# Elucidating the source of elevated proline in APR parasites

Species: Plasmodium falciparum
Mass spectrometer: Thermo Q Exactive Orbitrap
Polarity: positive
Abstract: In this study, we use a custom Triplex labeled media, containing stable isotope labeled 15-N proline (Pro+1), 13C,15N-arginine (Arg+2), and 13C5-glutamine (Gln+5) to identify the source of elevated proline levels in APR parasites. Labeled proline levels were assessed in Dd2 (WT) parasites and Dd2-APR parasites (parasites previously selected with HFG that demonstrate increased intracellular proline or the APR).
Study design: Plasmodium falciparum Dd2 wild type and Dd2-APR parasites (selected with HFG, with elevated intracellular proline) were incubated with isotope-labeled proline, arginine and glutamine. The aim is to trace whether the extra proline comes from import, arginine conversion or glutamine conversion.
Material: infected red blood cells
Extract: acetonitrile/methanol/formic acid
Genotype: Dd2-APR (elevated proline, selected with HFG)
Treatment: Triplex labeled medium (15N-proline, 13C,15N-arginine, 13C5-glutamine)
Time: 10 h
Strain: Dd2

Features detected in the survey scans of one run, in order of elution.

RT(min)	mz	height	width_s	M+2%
1.88	172.133	5.1e5	6	-
1.88	400.306	4.1e5	3	-
1.88	581.240	3.8e5	3	-
1.88	403.151	3.8e5	3	-
1.88	408.369	3.5e5	3	-
1.88	371.124	3.4e5	2	-
1.88	523.521	3.1e5	3	-
1.88	689.283	2.9e5	2	-
1.88	659.272	2.9e5	2	-
1.88	164.107	2.8e5	2	-
1.88	570.246	2.8e5	2	-
1.88	281.296	2.5e5	3	-
1.88	599.251	2.5e5	4	-
1.88	436.400	2.4e5	2	-
1.88	287.140	2.0e5	5	-
1.88	421.161	1.9e5	3	-
1.88	166.087	1.0e6	3	-
1.88	494.193	8.9e5	3	-
1.88	613.267	6.2e5	2	-
1.88	209.154	6.0e5	4	-
1.88	394.353	5.3e5	3	-
1.88	285.124	4.9e5	5	-
1.88	139.988	4.8e5	2	-
1.88	343.166	4.5e5	3	-
1.88	540.235	4.4e5	3	-
1.88	645.293	3.9e5	2	-
1.88	431.207	3.2e5	3	-
1.88	526.220	3.1e5	3	-
1.88	101.060	2.9e5	4	-
1.88	283.118	2.7e5	3	-
1.88	450.203	2.5e5	2	-
1.88	111.020	2.4e5	1	-
1.88	524.204	2.3e5	3	-
1.88	254.248	2.3e5	3	-
1.88	347.125	2.2e5	4	-
1.88	422.384	1.9e5	2	-
1.88	271.145	1.8e5	2	-
1.88	186.981	1.8e5	1	-
1.88	368.317	1.8e5	4	-
1.89	329.150	9.6e5	3	-
1.89	419.353	9.1e5	2	-
1.89	389.171	6.8e5	2	-
1.89	347.161	5.0e5	3	-
1.89	372.291	4.5e5	3	-
1.89	183.079	4.3e5	2	-
1.89	373.140	4.2e5	3	-
1.89	380.338	4.2e5	3	-
1.89	322.275	4.1e5	2	-
1.89	389.135	4.0e5	3	-
1.89	482.230	3.8e5	2	-
1.89	512.219	3.5e5	2	-
1.89	361.176	3.3e5	3	-
1.89	391.342	3.3e5	3	-
1.89	458.349	3.1e5	2	-
1.89	407.182	3.1e5	3	-
1.89	464.219	2.8e5	1	-
1.89	510.225	2.5e5	3	-
1.89	512.240	2.4e5	2	-
1.89	127.112	2.1e5	5	-
1.89	600.354	2.0e5	3	-
1.89	374.306	1.4e6	3	-
1.89	373.285	1.2e6	3	-
1.89	352.322	1.2e6	4	-
1.89	336.327	1.2e6	3	-
1.89	109.101	1.1e6	4	-
1.89	377.171	1.1e6	3	-
1.89	361.140	1.0e6	4	-
1.89	178.087	1.0e6	3	-
1.89	256.228	9.3e5	3	-
1.89	313.119	8.3e5	3	-
1.89	313.322	8.0e5	2	-
1.89	438.380	6.8e5	2	-
1.89	163.133	6.7e5	11	-
1.89	283.108	6.5e5	3	-
1.89	424.364	6.5e5	3	-
1.89	342.337	6.4e5	3	-
1.89	297.134	5.9e5	5	-
1.89	283.145	5.8e5	3	-
1.89	452.395	5.7e5	2	-
1.89	356.353	5.7e5	3	-
1.89	496.422	5.6e5	2	-
1.89	482.406	5.5e5	3	-
1.89	155.107	5.5e5	5	-
1.89	363.311	5.4e5	2	-
1.89	95.086	5.3e5	4	-
1.89	481.474	5.2e5	3	-
1.89	298.275	5.2e5	3	-
1.89	377.327	5.1e5	3	-
1.89	359.124	4.9e5	4	-
1.89	243.088	4.4e5	3	-
1.89	340.322	4.4e5	3	-
1.89	254.212	4.4e5	3	-
1.89	123.117	4.3e5	4	-
1.89	453.442	4.2e5	3	-
1.89	137.096	3.9e5	5	-
1.89	335.222	3.9e5	3	-
1.89	180.102	3.8e5	3	-
1.89	81.070	3.6e5	4	-
1.89	444.333	3.4e5	2	-
1.89	376.322	3.3e5	3	-
